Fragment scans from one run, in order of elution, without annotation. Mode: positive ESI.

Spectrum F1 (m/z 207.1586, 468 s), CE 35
ProductMz = 88.9550, 100.9697, 133.0404, 145.1085, 151.0787, 161.1008, 165.9296, 176.1168, 179.0950, 188.9926
int = 1930, 355, 5093, 2854, 10000, 476, 591, 336, 459, 1539

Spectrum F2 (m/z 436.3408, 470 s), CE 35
ProductMz = 148.9760, 278.8795, 390.2462, 391.0175
int = 241, 240, 665, 10000

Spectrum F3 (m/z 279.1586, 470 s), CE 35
ProductMz = 149.0793, 167.0738, 201.0827, 204.9969, 219.0894, 221.0895, 237.1953, 237.9034, 251.2086, 261.1122
int = 2585, 1130, 472, 10000, 396, 396, 632, 455, 1100, 2612

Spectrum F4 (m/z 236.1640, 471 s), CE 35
ProductMz = 150.9623, 165.9410, 221.0871
int = 892, 10000, 347

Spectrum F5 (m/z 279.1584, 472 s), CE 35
ProductMz = 148.9869, 166.9286, 201.1401, 204.8563, 221.1034, 233.1149, 235.9737, 237.8912, 243.1822, 261.1642
int = 3948, 629, 275, 10000, 253, 568, 523, 646, 385, 1659

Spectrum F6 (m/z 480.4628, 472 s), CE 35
ProductMz = 251.1978, 306.1477, 331.2989, 376.1393, 384.1407, 433.9047, 434.9775, 438.8864, 444.1961, 463.1533
int = 2021, 3611, 2289, 5479, 3770, 1792, 2017, 10000, 3413, 4749

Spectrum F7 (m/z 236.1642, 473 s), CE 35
ProductMz = 150.9684, 166.0130, 221.1389
int = 892, 10000, 206

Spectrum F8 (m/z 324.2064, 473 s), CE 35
ProductMz = 212.1455, 268.1624, 269.1843, 279.9412, 283.3184, 307.2171
int = 216, 5039, 10000, 439, 274, 341

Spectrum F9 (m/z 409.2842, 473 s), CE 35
ProductMz = 203.1275, 213.1016, 283.1432, 322.0861, 337.2191, 355.2820, 362.6525, 374.2127, 390.8808, 391.6578
int = 1899, 984, 957, 1792, 2705, 1608, 837, 982, 10000, 4521

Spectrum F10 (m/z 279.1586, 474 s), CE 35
ProductMz = 149.0007, 166.9631, 201.0804, 204.2432, 204.9572, 234.9954, 237.1233, 237.8886, 250.9488, 261.0223
int = 3625, 767, 471, 1847, 10000, 560, 548, 432, 533, 1738

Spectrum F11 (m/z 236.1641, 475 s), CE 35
ProductMz = 150.9991, 165.9909, 180.1197, 217.9257, 221.0671
int = 820, 10000, 287, 208, 288

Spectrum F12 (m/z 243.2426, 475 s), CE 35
ProductMz = 141.9358, 155.0800, 171.0254, 183.0001, 185.1015, 197.0654, 201.9857, 207.0509, 215.0298, 225.1134
int = 686, 1030, 579, 784, 558, 1001, 2292, 694, 1411, 10000

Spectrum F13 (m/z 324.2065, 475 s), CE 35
ProductMz = 268.1614, 269.1396, 280.0986, 282.8586, 306.9263
int = 5737, 10000, 462, 212, 353

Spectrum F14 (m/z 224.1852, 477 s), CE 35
ProductMz = 165.0860, 178.0387, 182.9289, 200.8509, 207.1520, 208.0427
int = 446, 912, 10000, 682, 9424, 1250

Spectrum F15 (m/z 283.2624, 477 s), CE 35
ProductMz = 89.0429, 95.0644, 109.0158, 133.0202, 135.1288, 176.9697, 241.1857, 247.2217, 265.2546, 267.0025
int = 2280, 1748, 1708, 3257, 1361, 3120, 1263, 3359, 10000, 1071

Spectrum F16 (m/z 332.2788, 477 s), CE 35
ProductMz = 228.1782, 240.9272, 251.0835, 255.0055, 272.8566, 285.9651, 287.0508, 289.1580, 290.6875, 314.8755
int = 2507, 3362, 3779, 3098, 3569, 3101, 5776, 4619, 4968, 10000

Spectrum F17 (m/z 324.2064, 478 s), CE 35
ProductMz = 213.1146, 268.1638, 269.1875, 280.1459, 307.2642
int = 349, 3999, 10000, 223, 220

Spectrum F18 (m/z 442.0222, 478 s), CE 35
ProductMz = 243.1808, 250.8370, 286.8812, 381.3831, 395.4056, 398.1887, 406.2189, 423.6976, 424.8123, 433.2843
int = 5068, 4651, 10000, 7212, 5371, 6392, 5845, 8501, 5703, 9360

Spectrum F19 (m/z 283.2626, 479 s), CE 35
ProductMz = 88.9417, 95.0791, 121.0661, 133.0447, 135.0390, 165.0654, 177.1354, 239.1102, 241.1271, 265.1273
int = 2405, 1483, 1447, 3855, 2284, 1024, 3723, 1118, 1737, 10000

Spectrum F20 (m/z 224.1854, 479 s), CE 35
ProductMz = 177.9396, 182.9012, 200.7859, 204.0676, 206.2052, 207.1053, 208.0845
int = 1060, 10000, 579, 242, 1089, 7207, 1210

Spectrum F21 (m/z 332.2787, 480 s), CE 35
ProductMz = 124.9062, 169.0758, 269.0874, 285.7021, 286.7970, 290.9293, 291.9012, 308.7449, 313.8361, 314.9066
int = 1237, 782, 2056, 1252, 2681, 3225, 796, 823, 10000, 3359

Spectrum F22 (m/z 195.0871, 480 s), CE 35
ProductMz = 88.9675, 107.0180, 133.0387, 137.9137, 149.0661, 151.0891, 152.8375, 153.9173, 167.1007, 177.0886
int = 1963, 257, 2126, 10000, 405, 528, 243, 242, 261, 2002

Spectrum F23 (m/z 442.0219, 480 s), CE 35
ProductMz = 164.9374, 271.1044, 315.0359, 363.0005, 368.1285, 395.4339, 396.2083, 400.9465, 423.6825, 425.4147
int = 3679, 4744, 1591, 4211, 1892, 1715, 3730, 3037, 10000, 7412

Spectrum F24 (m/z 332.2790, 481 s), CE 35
ProductMz = 261.1722, 268.8848, 273.0943, 285.7437, 287.1459, 288.2470, 290.8613, 304.6888, 313.8258, 315.1099
int = 1881, 1776, 1120, 1177, 2305, 1471, 4167, 967, 10000, 1637

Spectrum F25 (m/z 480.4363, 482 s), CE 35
ProductMz = 304.3229, 349.2420, 375.7667, 421.4656, 434.4132, 439.7410, 456.1302, 462.7556, 463.5334
int = 2150, 1831, 6436, 3159, 2808, 3403, 1194, 10000, 5693

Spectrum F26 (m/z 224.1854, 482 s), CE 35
ProductMz = 178.0857, 182.8973, 196.1772, 200.8344, 206.1337, 207.0449, 207.9909
int = 1465, 10000, 289, 394, 1447, 8418, 1844

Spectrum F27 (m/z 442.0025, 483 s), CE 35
ProductMz = 133.1730, 191.1262, 209.1722, 256.0132, 377.4214, 381.7636, 395.4688, 399.6857, 423.3184, 423.9515
int = 4502, 3125, 3567, 5552, 2913, 3157, 2952, 10000, 5640, 4746

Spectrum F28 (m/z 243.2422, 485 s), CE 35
ProductMz = 153.0176, 171.1163, 172.9450, 196.9135, 198.1641, 201.0009, 201.9353, 215.0544, 225.0062, 227.1420
int = 1749, 866, 818, 978, 8569, 1034, 3088, 1313, 10000, 1385

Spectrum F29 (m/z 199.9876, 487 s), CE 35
ProductMz = 158.9353, 182.0331, 183.0629
int = 10000, 303, 485

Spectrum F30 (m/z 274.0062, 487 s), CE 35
ProductMz = 163.1048, 163.9476, 171.0482, 214.9297, 217.1747, 228.2818, 232.9265, 246.0484, 253.2336, 256.2812
int = 3977, 2274, 2141, 2371, 3774, 3486, 2369, 3723, 2629, 10000

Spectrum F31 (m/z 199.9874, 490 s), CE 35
ProductMz = 158.8709, 181.9765, 183.0388
int = 10000, 210, 417

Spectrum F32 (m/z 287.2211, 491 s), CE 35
ProductMz = 161.0047, 174.9651, 187.0374, 203.0804, 223.0070, 225.0532, 229.1186, 241.1750, 245.1938, 259.1037
int = 4851, 9619, 5381, 10000, 3726, 6953, 8193, 3418, 2844, 3479

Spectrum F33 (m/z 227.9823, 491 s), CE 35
ProductMz = 186.8890, 193.0876, 210.1874, 211.1760
int = 10000, 288, 742, 234

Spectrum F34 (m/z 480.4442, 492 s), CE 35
ProductMz = 367.8140, 376.1629, 381.9032, 387.2892, 434.4154, 435.1243, 438.1830, 438.9874, 463.2074, 465.0814
int = 3416, 9199, 3464, 2084, 4370, 2083, 4275, 2166, 10000, 2194

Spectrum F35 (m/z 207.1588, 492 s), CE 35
ProductMz = 88.8664, 101.0462, 133.0987, 145.0524, 149.0638, 151.0803, 165.9933, 176.0004, 177.1353, 189.1405
int = 2115, 288, 4768, 2969, 210, 10000, 211, 285, 241, 1190

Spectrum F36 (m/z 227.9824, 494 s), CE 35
ProductMz = 186.8910, 191.1358, 209.2195, 210.1966
int = 10000, 261, 347, 453

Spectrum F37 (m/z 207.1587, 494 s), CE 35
ProductMz = 88.9635, 106.9919, 122.9730, 133.0976, 144.9940, 150.9906, 165.9335, 179.0494, 189.0729, 190.9026
int = 2307, 397, 435, 5376, 4087, 10000, 315, 354, 1721, 343

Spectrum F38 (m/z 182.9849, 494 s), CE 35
ProductMz = 123.0568, 141.8926, 164.9347
int = 461, 10000, 593

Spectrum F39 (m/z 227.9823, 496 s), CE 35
ProductMz = 186.8756, 209.1647, 210.0495, 211.1123
int = 10000, 571, 505, 228

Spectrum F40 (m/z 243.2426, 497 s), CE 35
ProductMz = 171.0359, 172.2218, 196.9904, 198.1176, 199.2133, 201.2167, 202.0206, 207.1416, 215.1382, 225.1837
int = 969, 911, 2230, 9185, 1471, 1121, 2291, 1561, 1011, 10000

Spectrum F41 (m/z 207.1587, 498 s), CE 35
ProductMz = 88.9570, 119.0877, 133.0686, 145.0340, 146.9723, 151.0419, 161.0313, 165.9281, 178.9864, 189.0678
int = 2281, 336, 5352, 2939, 343, 10000, 536, 360, 402, 1290

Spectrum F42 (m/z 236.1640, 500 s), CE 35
ProductMz = 151.0885, 165.9866, 221.1270
int = 873, 10000, 390

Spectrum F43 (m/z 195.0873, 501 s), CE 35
ProductMz = 88.9715, 106.9038, 110.0270, 132.9977, 138.0198, 151.1758, 167.0588, 176.9936
int = 1958, 246, 323, 1771, 10000, 692, 262, 1888

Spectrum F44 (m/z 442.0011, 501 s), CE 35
ProductMz = 145.0416, 271.2525, 311.2420, 379.1330, 383.0204, 396.0083, 398.1747, 412.9486, 423.6548, 425.1616
int = 2756, 3132, 3733, 4937, 8184, 10000, 2417, 3091, 7705, 9380

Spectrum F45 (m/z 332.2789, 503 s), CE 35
ProductMz = 140.8435, 231.7715, 254.1108, 256.1367, 268.9677, 272.9824, 287.1019, 290.7674, 295.9521, 313.7144
int = 828, 637, 682, 739, 1761, 1719, 637, 1985, 635, 10000

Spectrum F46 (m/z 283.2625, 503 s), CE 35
ProductMz = 88.9675, 94.9234, 121.0090, 132.9382, 134.9958, 149.1555, 177.0589, 241.8038, 247.2903, 265.1454
int = 1892, 1577, 1039, 2537, 1479, 1061, 3625, 958, 5151, 10000

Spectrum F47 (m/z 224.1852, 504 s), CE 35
ProductMz = 177.9841, 182.8770, 200.8778, 206.9934, 207.9905
int = 707, 9985, 546, 10000, 1350

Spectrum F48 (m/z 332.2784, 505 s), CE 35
ProductMz = 198.1449, 253.9753, 256.1255, 272.2557, 286.0780, 287.1174, 290.8404, 313.1189, 313.8705, 314.7571
int = 1276, 660, 582, 1639, 1014, 4570, 762, 1436, 10000, 1862

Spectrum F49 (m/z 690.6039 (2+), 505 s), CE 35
ProductMz = 237.7821, 547.7408, 586.3099, 644.9304, 646.9305, 654.8145, 991.6516
int = 10000, 5654, 2275, 3970, 3970, 8159, 7153

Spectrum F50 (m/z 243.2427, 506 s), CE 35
ProductMz = 119.0121, 149.0692, 152.9098, 168.8598, 184.9620, 198.1007, 200.7961, 201.9510, 207.1917, 224.9737
int = 759, 683, 693, 728, 1049, 10000, 853, 2634, 1020, 9463

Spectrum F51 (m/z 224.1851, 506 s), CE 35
ProductMz = 177.0012, 178.0864, 182.8819, 196.1398, 200.8046, 203.9099, 206.9848, 208.0700
int = 244, 1072, 9321, 372, 566, 219, 10000, 1924

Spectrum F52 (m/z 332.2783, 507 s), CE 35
ProductMz = 152.1584, 212.8717, 222.8874, 255.9624, 286.2282, 287.3515, 290.8992, 305.3604, 313.6987, 315.2122
int = 790, 980, 865, 1835, 1444, 4180, 2445, 1078, 10000, 1090

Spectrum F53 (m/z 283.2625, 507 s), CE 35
ProductMz = 88.9667, 94.9709, 132.9605, 135.1253, 149.0636, 177.0369, 241.1803, 247.1974, 255.0679, 265.1562
int = 1460, 1284, 4412, 1844, 1455, 3579, 1241, 3049, 1028, 10000

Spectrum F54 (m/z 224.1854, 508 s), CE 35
ProductMz = 177.9516, 179.0701, 182.8427, 196.2122, 200.8111, 207.1273, 208.1139
int = 666, 296, 10000, 236, 730, 8315, 1713

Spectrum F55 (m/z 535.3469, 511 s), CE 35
ProductMz = 264.9308, 266.9841, 281.0976, 283.2350, 284.2294, 298.9553, 313.0607, 499.1345, 516.8699, 519.3547
int = 530, 1746, 7056, 567, 950, 453, 695, 484, 872, 10000

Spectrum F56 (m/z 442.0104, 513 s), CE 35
ProductMz = 209.0380, 282.1108, 282.9089, 315.2174, 316.1658, 365.1849, 385.1699, 397.3989, 423.3583, 423.9970
int = 3354, 1887, 2957, 6055, 3245, 2170, 2942, 2935, 10000, 8374

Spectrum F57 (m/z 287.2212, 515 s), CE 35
ProductMz = 174.9645, 189.0338, 199.0069, 203.1375, 223.0171, 224.9783, 231.1844, 240.9973, 269.3202, 270.2197
int = 5757, 1552, 1593, 9390, 2793, 5508, 2084, 3757, 10000, 1815

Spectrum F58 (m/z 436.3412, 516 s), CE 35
ProductMz = 148.9431, 260.2897, 390.4016, 391.0748
int = 432, 221, 1664, 10000

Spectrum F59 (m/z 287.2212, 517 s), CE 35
ProductMz = 111.0317, 174.9753, 187.0688, 203.1443, 221.0518, 222.8848, 225.0165, 259.2038, 269.2590, 270.2330
int = 2020, 5449, 1791, 5269, 1989, 4319, 4209, 2318, 10000, 1594

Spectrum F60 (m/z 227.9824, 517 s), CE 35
ProductMz = 186.8726, 209.1252, 210.2041
int = 10000, 342, 348

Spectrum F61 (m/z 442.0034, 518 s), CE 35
ProductMz = 132.9234, 205.0860, 261.1873, 286.9388, 351.3094, 383.3027, 423.3139, 424.2663, 425.3275, 435.7154
int = 6055, 7402, 2683, 3218, 2542, 3223, 10000, 5762, 3013, 4121

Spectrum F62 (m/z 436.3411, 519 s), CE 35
ProductMz = 149.0335, 279.0500, 390.4257, 391.0950
int = 453, 227, 1677, 10000

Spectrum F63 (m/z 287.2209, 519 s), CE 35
ProductMz = 174.9760, 199.0564, 203.1175, 223.0011, 224.8841, 241.0564, 246.1307, 259.2196, 268.1444, 269.1663
int = 5659, 3003, 6680, 1823, 2847, 1267, 2037, 2710, 3169, 10000

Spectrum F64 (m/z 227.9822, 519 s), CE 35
ProductMz = 186.9486, 209.1262, 210.1400
int = 10000, 466, 405

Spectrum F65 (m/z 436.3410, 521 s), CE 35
ProductMz = 149.0681, 391.0704
int = 302, 10000

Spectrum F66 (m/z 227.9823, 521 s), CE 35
ProductMz = 186.8710, 210.1462
int = 10000, 241

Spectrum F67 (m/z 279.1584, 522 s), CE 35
ProductMz = 149.0010, 166.9709, 204.8703, 207.0771, 219.0722, 233.0406, 235.1272, 237.9881, 243.1489, 261.1487
int = 3091, 551, 10000, 263, 250, 500, 308, 1205, 416, 1929

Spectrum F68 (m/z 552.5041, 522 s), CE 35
ProductMz = 267.2909, 436.6770, 454.3699, 506.5359, 507.4901, 533.5250, 535.2366
int = 437, 1078, 2333, 1975, 1656, 356, 10000

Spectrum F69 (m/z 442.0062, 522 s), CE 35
ProductMz = 160.9422, 252.1014, 263.0950, 315.2835, 382.8357, 387.7899, 394.9951, 400.9931, 405.2871, 425.2565
int = 2871, 2664, 2578, 7681, 3125, 2659, 5376, 4485, 10000, 3308

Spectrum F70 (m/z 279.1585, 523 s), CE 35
ProductMz = 94.9208, 149.0298, 167.0296, 201.2224, 204.9792, 235.0871, 238.0237, 243.1680, 251.1281, 261.1196
int = 321, 2939, 1064, 222, 10000, 328, 423, 233, 408, 856

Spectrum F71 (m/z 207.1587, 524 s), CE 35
ProductMz = 88.9091, 100.9381, 132.9944, 145.0439, 147.0709, 151.0273, 160.9797, 163.0492, 189.1623, 191.1456
int = 2310, 308, 5493, 2871, 254, 10000, 250, 298, 1757, 273

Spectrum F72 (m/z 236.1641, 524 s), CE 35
ProductMz = 151.0012, 166.1366, 180.1192, 221.2438
int = 867, 10000, 205, 231

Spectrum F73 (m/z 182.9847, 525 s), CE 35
ProductMz = 105.0017, 122.9963, 141.8422, 165.0579
int = 210, 405, 10000, 443

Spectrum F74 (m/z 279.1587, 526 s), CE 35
ProductMz = 121.0232, 149.0018, 166.9572, 204.8285, 233.0518, 237.1849, 237.9948, 250.9922, 261.1574
int = 203, 2206, 456, 10000, 626, 345, 516, 312, 1638

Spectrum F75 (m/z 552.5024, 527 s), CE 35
ProductMz = 197.1813, 204.9835, 354.7991, 491.9061, 492.8073, 505.9125, 507.6989, 517.0396, 535.1122, 538.0826
int = 2057, 1051, 1305, 1926, 3528, 3389, 2174, 3066, 10000, 1124

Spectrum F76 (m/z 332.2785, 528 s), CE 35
ProductMz = 251.2392, 252.7900, 256.1384, 269.1970, 286.3013, 287.2046, 287.8237, 291.0933, 313.9084, 314.8822
int = 657, 595, 2170, 744, 1155, 2949, 579, 2355, 10000, 1177

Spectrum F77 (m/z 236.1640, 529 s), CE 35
ProductMz = 151.0583, 166.0058, 221.0844
int = 891, 10000, 272

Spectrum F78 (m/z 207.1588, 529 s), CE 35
ProductMz = 88.8830, 106.9913, 133.0086, 145.0189, 147.1735, 151.0731, 161.0626, 165.8503, 179.0094, 189.0373
int = 2847, 308, 5640, 3137, 324, 10000, 378, 381, 328, 1851

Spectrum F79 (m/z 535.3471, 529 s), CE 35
ProductMz = 265.1217, 267.0854, 281.0007, 282.9925, 298.3469, 311.2982, 475.9178, 489.0101, 493.6746, 519.2291
int = 1144, 891, 3484, 252, 432, 492, 368, 244, 228, 10000

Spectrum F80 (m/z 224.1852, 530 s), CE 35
ProductMz = 177.9966, 179.1495, 180.0865, 182.9523, 195.9669, 200.8569, 206.0595, 207.0902, 208.0990
int = 779, 318, 204, 10000, 442, 528, 889, 9946, 2324

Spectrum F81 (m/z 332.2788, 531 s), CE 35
ProductMz = 232.2782, 256.1248, 269.0015, 286.2191, 287.1389, 291.0213, 291.7675, 314.7964, 317.1557, 323.0103
int = 2444, 3867, 10000, 5239, 6440, 9067, 2275, 6055, 2225, 2372

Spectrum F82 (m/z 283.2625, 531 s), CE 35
ProductMz = 89.0165, 94.9847, 108.9473, 133.0488, 135.1536, 177.0722, 241.1449, 241.8954, 247.3056, 265.1797
int = 1047, 1125, 1404, 3364, 1345, 3447, 1528, 1153, 4153, 10000

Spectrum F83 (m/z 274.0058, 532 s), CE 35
ProductMz = 148.9812, 163.0746, 172.0677, 172.7848, 177.0502, 231.1023, 232.2285, 232.9830, 246.1524, 256.7223
int = 7002, 6538, 5112, 5352, 6094, 6255, 6860, 6694, 4595, 10000

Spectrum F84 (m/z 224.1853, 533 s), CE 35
ProductMz = 177.1238, 178.0741, 182.8786, 196.1006, 200.7866, 204.0019, 206.1521, 207.1148, 208.0313
int = 209, 901, 10000, 265, 563, 226, 663, 9814, 1860

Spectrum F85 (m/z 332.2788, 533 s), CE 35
ProductMz = 141.0497, 198.0684, 234.1354, 251.0671, 253.9448, 255.7799, 285.9380, 287.2307, 313.6857, 315.3681
int = 1650, 1451, 902, 1407, 1816, 1359, 2881, 1718, 10000, 1630

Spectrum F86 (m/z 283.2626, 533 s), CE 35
ProductMz = 89.0037, 94.9698, 133.0515, 135.0419, 176.9787, 195.1457, 239.2771, 241.2524, 247.2496, 265.1794
int = 1454, 2073, 4185, 1508, 4084, 1539, 1432, 2478, 5547, 10000

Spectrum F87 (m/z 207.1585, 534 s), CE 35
ProductMz = 88.9570, 100.9472, 133.0641, 145.0667, 151.0999, 161.1035, 164.9254, 176.0527, 178.9765, 189.0858
int = 1791, 264, 4937, 2803, 10000, 299, 264, 258, 320, 1516

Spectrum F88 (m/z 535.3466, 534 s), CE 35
ProductMz = 205.2441, 254.9327, 265.1821, 266.9465, 281.0554, 313.1223, 519.3579
int = 244, 312, 249, 370, 3943, 540, 10000

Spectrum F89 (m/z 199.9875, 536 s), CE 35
ProductMz = 111.0583, 158.8643, 182.1567, 183.0581
int = 215, 10000, 354, 599

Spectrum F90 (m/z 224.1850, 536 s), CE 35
ProductMz = 177.2083, 178.0344, 182.9566, 200.9224, 204.0967, 206.2447, 207.0579, 208.0516, 210.0163
int = 506, 608, 9844, 627, 237, 1666, 10000, 2440, 458

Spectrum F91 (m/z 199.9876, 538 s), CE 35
ProductMz = 158.8546, 183.0031
int = 10000, 281

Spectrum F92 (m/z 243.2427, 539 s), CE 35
ProductMz = 153.0646, 169.1276, 183.1408, 186.8792, 196.8843, 198.0821, 201.0613, 201.9201, 225.0202, 226.0900
int = 1597, 1252, 1486, 992, 1165, 8306, 1255, 3628, 10000, 1361

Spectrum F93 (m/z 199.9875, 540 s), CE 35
ProductMz = 111.0695, 158.8881, 182.0627, 183.0784
int = 215, 10000, 270, 430

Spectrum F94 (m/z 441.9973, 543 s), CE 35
ProductMz = 205.1056, 306.8836, 315.0967, 382.8507, 396.1927, 399.4799, 406.4012, 424.1575, 425.1016, 426.9674
int = 1875, 8413, 2654, 10000, 2617, 3862, 3640, 2896, 4648, 2404

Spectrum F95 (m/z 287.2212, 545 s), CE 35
ProductMz = 175.0838, 186.9005, 203.0087, 215.1049, 222.9738, 224.9604, 241.1771, 259.1462, 268.9982, 270.1953
int = 2374, 2546, 5190, 1818, 2410, 5220, 2874, 4001, 10000, 2235

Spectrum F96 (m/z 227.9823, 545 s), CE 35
ProductMz = 186.9037, 209.2005, 210.1465, 211.0719
int = 10000, 447, 596, 242

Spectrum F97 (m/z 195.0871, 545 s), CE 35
ProductMz = 88.9245, 107.0126, 133.0559, 137.1697, 138.0016, 151.0564, 152.9751, 167.0203, 176.9881
int = 1919, 215, 2063, 296, 10000, 527, 263, 538, 1970

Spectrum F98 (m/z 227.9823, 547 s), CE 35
ProductMz = 186.9245, 191.1105, 209.0451, 210.0960
int = 10000, 274, 344, 459

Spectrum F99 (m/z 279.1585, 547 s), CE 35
ProductMz = 149.0731, 166.9429, 204.9843, 221.2782, 222.9992, 233.1730, 238.0710, 243.2100, 251.2151, 261.2221
int = 1858, 511, 10000, 229, 292, 523, 728, 471, 439, 1456

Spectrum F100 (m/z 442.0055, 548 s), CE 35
ProductMz = 214.2462, 297.2245, 367.9059, 368.8954, 382.9362, 385.1980, 396.2151, 400.1645, 413.1823, 418.0152
int = 5020, 6855, 8701, 5347, 7456, 5796, 10000, 9004, 6123, 5522

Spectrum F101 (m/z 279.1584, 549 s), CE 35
ProductMz = 94.9994, 148.9618, 193.1175, 204.7958, 220.1306, 233.0614, 237.8413, 255.8741, 258.3179, 261.0602
int = 317, 4084, 287, 10000, 362, 826, 1437, 231, 304, 1958

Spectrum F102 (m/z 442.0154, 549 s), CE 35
ProductMz = 223.2172, 270.9973, 329.0033, 382.9549, 395.7441, 396.3524, 400.7199, 423.3222, 424.3416, 425.6625
int = 1053, 1881, 1078, 10000, 4229, 1752, 4905, 1819, 1444, 1826

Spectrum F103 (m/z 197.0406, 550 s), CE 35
ProductMz = 104.8766, 119.0556, 127.0058, 135.1140, 140.9658, 150.9682, 154.9407, 155.9577, 169.0758, 179.1131
int = 5869, 2349, 2104, 2820, 2476, 4524, 1976, 3279, 2338, 10000

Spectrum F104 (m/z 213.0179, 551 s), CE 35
ProductMz = 88.0518, 148.9478, 152.8962, 166.8935, 168.9522, 177.0394, 185.1006, 194.1913, 195.1625, 201.0721
int = 862, 721, 978, 9116, 1133, 965, 1599, 1245, 10000, 1464

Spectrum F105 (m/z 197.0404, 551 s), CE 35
ProductMz = 105.0360, 118.9868, 124.9221, 135.0311, 151.0887, 152.9827, 155.9892, 161.1191, 169.0046, 179.1417
int = 8208, 4312, 1562, 1472, 8809, 1755, 2791, 3035, 1571, 10000

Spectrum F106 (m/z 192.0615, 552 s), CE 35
ProductMz = 118.9553, 135.9375, 145.9339, 149.9016, 150.9183, 156.0807, 163.9961, 170.9321, 174.1617, 180.0925
int = 1464, 1494, 1338, 973, 2412, 1667, 10000, 7607, 2218, 4307

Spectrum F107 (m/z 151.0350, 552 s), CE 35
ProductMz = 109.8741, 127.8637
int = 10000, 438

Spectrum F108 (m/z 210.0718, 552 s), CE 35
ProductMz = 149.8137, 163.9816, 166.1179, 166.9102, 167.8868, 169.0254, 186.8841, 191.9355, 195.0766, 197.7973
int = 812, 2585, 965, 1306, 1254, 10000, 1650, 5063, 964, 2211

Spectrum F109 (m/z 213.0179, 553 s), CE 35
ProductMz = 111.0556, 154.0542, 166.9703, 171.0614, 171.8470, 177.2056, 182.9509, 189.8217, 195.1285, 201.2570
int = 834, 935, 10000, 853, 3950, 1705, 1259, 1041, 5957, 1124

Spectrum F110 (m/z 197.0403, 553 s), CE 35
ProductMz = 119.0083, 122.8296, 137.0238, 140.8636, 150.9211, 152.8432, 155.9786, 168.9825, 176.1610, 179.0249
int = 2842, 1362, 1405, 1212, 6338, 2632, 2566, 3342, 3870, 10000

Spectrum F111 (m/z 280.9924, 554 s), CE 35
ProductMz = 165.0638, 192.9261, 235.0813, 237.0006, 240.1056, 252.3152, 253.2853, 263.0895, 264.8805, 273.3141
int = 4326, 2302, 4976, 4023, 10000, 2805, 2803, 8647, 9458, 4119

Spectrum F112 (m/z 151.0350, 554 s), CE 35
ProductMz = 109.9277, 127.9048
int = 10000, 419

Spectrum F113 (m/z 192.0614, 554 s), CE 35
ProductMz = 118.9001, 146.9900, 150.9604, 163.8817, 169.0274, 170.9726, 173.9279, 177.0288, 179.8865, 189.2395
int = 2375, 1588, 3088, 10000, 859, 3542, 1869, 958, 2219, 1593

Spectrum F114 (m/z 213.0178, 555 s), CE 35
ProductMz = 87.9655, 109.0930, 156.8589, 166.9743, 169.0517, 172.1172, 176.9855, 182.8255, 184.9973, 195.0956
int = 780, 704, 635, 10000, 839, 1104, 1079, 617, 764, 3857

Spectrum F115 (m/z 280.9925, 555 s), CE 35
ProductMz = 127.8400, 165.1821, 235.1484, 237.1688, 239.7898, 245.0411, 253.0602, 260.1141, 263.1213, 265.0865
int = 714, 908, 1006, 627, 10000, 998, 593, 560, 3169, 2373

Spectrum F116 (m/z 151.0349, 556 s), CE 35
ProductMz = 109.8758, 127.8779
int = 10000, 426

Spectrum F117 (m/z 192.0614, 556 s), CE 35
ProductMz = 118.9498, 136.0529, 146.0053, 151.0391, 156.1894, 163.9406, 171.0820, 173.2077, 174.0152, 179.8618
int = 2952, 2119, 2632, 2512, 1935, 5728, 10000, 1641, 1334, 7446

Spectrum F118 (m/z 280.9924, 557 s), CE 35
ProductMz = 128.0613, 165.1810, 205.2350, 235.0756, 237.0473, 239.2098, 239.8686, 263.2804, 265.0872, 269.3096
int = 1172, 567, 476, 1567, 900, 933, 10000, 1168, 1937, 443

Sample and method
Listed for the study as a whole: Petroselinum crispum, blank sample
Acquired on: LTQ-FT (Thermo Fisher Scientific)
Run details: cultivar: Paramount; treatment: greenhouse grown; tissue: shoot
Title: LC-MS analysis of parsley
